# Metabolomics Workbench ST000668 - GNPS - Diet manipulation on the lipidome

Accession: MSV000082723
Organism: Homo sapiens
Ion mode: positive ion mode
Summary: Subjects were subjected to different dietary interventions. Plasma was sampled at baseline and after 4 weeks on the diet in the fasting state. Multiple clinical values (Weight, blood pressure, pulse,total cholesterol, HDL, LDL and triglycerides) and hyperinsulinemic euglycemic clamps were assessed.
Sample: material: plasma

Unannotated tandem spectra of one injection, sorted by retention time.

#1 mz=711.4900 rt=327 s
59.062 <14>
119.087 <5>
385.296 <4>
391.285 <11>
429.376 <6>
436.344 <13>
515.461 <5>
621.345 <53>
653.439 <85>
666.358 <5>
670.465 <22>
679.387 <33>
679.476 <5>
679.510 <5>
698.499 <100>
711.489 <43>

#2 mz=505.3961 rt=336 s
59.062 <41>
149.024 <45>
165.092 <32>
167.034 <21>
279.159 <11>
307.190 <4>
391.283 <38>
429.255 <9>
429.372 <100>
436.338 <44>
436.368 <5>
447.348 <28>
478.390 <51>

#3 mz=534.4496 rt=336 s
88.114 <15>
149.025 <33>
163.111 <8>
163.142 <6>
165.091 <36>
167.035 <5>
177.095 <12>
191.068 <7>
205.118 <7>
219.139 <5>
342.215 <9>
391.283 <44>
428.359 <7>
429.371 <100>
436.339 <61>
447.357 <20>
478.382 <40>
478.418 <12>
505.402 <8>
534.449 <8>

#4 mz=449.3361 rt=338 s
59.063 <100>
149.023 <16>
177.008 <4>
195.033 <4>
195.050 <5>
219.056 <6>
219.091 <5>
279.093 <12>

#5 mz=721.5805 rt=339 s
184.072 <39>
528.470 <21>
652.464 <29>
701.553 <100>
704.517 <21>
711.536 <97>
721.579 <38>

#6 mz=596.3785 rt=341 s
383.130 <7>
383.147 <15>
439.203 <100>
495.262 <62>
551.324 <69>
551.350 <8>
551.493 <11>
596.374 <60>

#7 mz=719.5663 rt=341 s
184.073 <63>
327.077 <4>
383.138 <4>
439.201 <14>
495.259 <8>
551.329 <17>
596.383 <13>
719.567 <100>

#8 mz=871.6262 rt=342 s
88.113 <5>
780.552 <18>
822.481 <100>
871.627 <24>

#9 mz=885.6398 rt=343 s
780.547 <18>
822.477 <100>
871.620 <56>
885.641 <4>

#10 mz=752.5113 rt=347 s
184.073 <25>
569.453 <9>
689.557 <100>
693.446 <10>
752.519 <85>

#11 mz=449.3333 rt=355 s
59.062 <100>
352.356 <30>
449.338 <15>

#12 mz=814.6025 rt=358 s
184.072 <25>
756.548 <98>
778.529 <16>
804.546 <100>
814.599 <17>

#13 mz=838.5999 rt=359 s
184.072 <28>
756.548 <100>
778.530 <9>
780.548 <79>
804.545 <49>
814.540 <8>
814.603 <15>
820.618 <5>
838.605 <22>

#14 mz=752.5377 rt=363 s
184.073 <85>
185.074 <5>
369.350 <14>
725.552 <5>
729.586 <79>
730.534 <100>
730.584 <60>

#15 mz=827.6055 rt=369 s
621.479 <17>
745.471 <17>
804.545 <100>

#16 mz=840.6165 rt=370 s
184.072 <19>
621.481 <10>
745.472 <13>
782.563 <100>
804.545 <81>
827.578 <27>
840.615 <24>

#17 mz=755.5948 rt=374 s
184.073 <35>
717.590 <6>
729.587 <100>
739.567 <10>
755.601 <28>

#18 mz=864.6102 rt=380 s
184.073 <41>
185.076 <6>
806.563 <36>
807.568 <100>
864.618 <7>

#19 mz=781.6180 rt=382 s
184.073 <100>
598.486 <8>
722.478 <11>
758.565 <16>
781.611 <70>

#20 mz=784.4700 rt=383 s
184.073 <100>
185.076 <34>
186.078 <13>
782.059 <8>

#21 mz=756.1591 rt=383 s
125.000 <9>
184.072 <100>
185.080 <13>

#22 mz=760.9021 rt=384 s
184.073 <100>
185.075 <28>
186.077 <13>
758.136 <6>
758.565 <10>

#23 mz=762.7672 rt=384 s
184.073 <74>
185.076 <25>
186.077 <14>
760.573 <100>

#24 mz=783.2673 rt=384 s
184.072 <100>
185.075 <20>
781.059 <7>

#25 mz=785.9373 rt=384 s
184.073 <100>
185.075 <24>
186.077 <10>
783.568 <76>

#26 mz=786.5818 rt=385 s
184.073 <31>
185.076 <10>
186.077 <7>
783.567 <6>
786.583 <100>

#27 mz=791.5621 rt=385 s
184.072 <25>
606.550 <7>
650.518 <8>
758.562 <7>
759.570 <5>
782.564 <15>
783.567 <15>
785.575 <50>
786.582 <100>
791.558 <17>

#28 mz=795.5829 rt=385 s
184.072 <17>
579.531 <100>
606.550 <9>
650.518 <12>
758.564 <10>
759.566 <7>
778.554 <13>
782.564 <21>
783.567 <20>
785.573 <33>
786.581 <58>
791.558 <24>
795.571 <17>

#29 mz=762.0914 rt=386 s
184.073 <100>
185.076 <41>
186.077 <32>
187.080 <5>

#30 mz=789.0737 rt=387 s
184.073 <16>
185.076 <6>
186.077 <5>
761.575 <100>
762.578 <56>

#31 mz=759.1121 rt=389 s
125.000 <9>
184.073 <100>
184.960 <4>
185.075 <18>
757.135 <6>

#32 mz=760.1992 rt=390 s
184.073 <100>
185.076 <27>
186.077 <7>

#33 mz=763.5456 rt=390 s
184.073 <53>
185.076 <15>
186.078 <7>
759.570 <25>
760.572 <100>

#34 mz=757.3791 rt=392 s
184.072 <34>
731.598 <9>
746.564 <100>

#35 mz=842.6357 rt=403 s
184.073 <15>
784.582 <100>
807.569 <26>
807.626 <12>
842.632 <20>

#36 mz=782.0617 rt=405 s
184.072 <100>
385.272 <12>
390.274 <5>
633.519 <4>
773.583 <14>
774.577 <83>

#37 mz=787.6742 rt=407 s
184.073 <86>
185.076 <27>
186.078 <17>
361.273 <27>
364.260 <14>
583.505 <12>
724.526 <100>
784.580 <5>
785.586 <5>

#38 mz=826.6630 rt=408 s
184.073 <17>
768.585 <26>
796.583 <100>

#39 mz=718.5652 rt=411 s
184.072 <37>
577.514 <64>
718.557 <100>

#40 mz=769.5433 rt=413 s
184.073 <100>
185.076 <8>
760.581 <22>
761.584 <16>

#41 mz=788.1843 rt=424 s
184.073 <100>
185.076 <20>
186.077 <5>

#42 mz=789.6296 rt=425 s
184.073 <97>
185.076 <29>
186.077 <20>
341.304 <5>
627.532 <64>
768.576 <100>
787.078 <5>

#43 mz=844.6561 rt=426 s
184.072 <15>
649.511 <9>
773.503 <9>
786.597 <100>
810.595 <12>
832.578 <61>
844.645 <23>

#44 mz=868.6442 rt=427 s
184.073 <16>
786.597 <100>
810.595 <53>
832.579 <16>
844.640 <25>
868.646 <10>

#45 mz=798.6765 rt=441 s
184.073 <40>
744.584 <8>
774.596 <100>

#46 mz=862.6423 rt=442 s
184.073 <48>
185.076 <7>
813.614 <100>

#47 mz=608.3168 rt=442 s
57.070 <2>
141.071 <2>
143.015 <6>
149.023 <18>
167.034 <6>
209.088 <2>
217.146 <3>
223.049 <2>
224.056 <7>
228.083 <2>
245.183 <2>
271.204 <4>
272.209 <3>
279.115 <4>
280.116 <7>
281.118 <11>
282.130 <2>
337.190 <6>
338.183 <5>
340.184 <3>
344.088 <4>
363.289 <3>
391.279 <9>
436.338 <6>
515.425 <2>
573.487 <9>
591.500 <6>
608.321 <100>

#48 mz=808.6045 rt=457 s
184.073 <33>
625.512 <11>
625.566 <9>
749.508 <18>
749.557 <16>
788.612 <100>
790.648 <7>

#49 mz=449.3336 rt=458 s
59.062 <45>
149.023 <100>
167.033 <28>
191.069 <19>
209.080 <18>
279.158 <23>
301.139 <6>
391.281 <46>
413.264 <93>
449.337 <8>

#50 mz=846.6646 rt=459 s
184.073 <20>
788.613 <62>
838.628 <100>

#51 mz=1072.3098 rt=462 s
355.070 <6>
371.100 <6>
439.202 <5>
445.118 <4>
495.264 <26>
551.327 <27>
607.389 <35>
663.452 <100>
680.478 <9>
1072.302 <33>
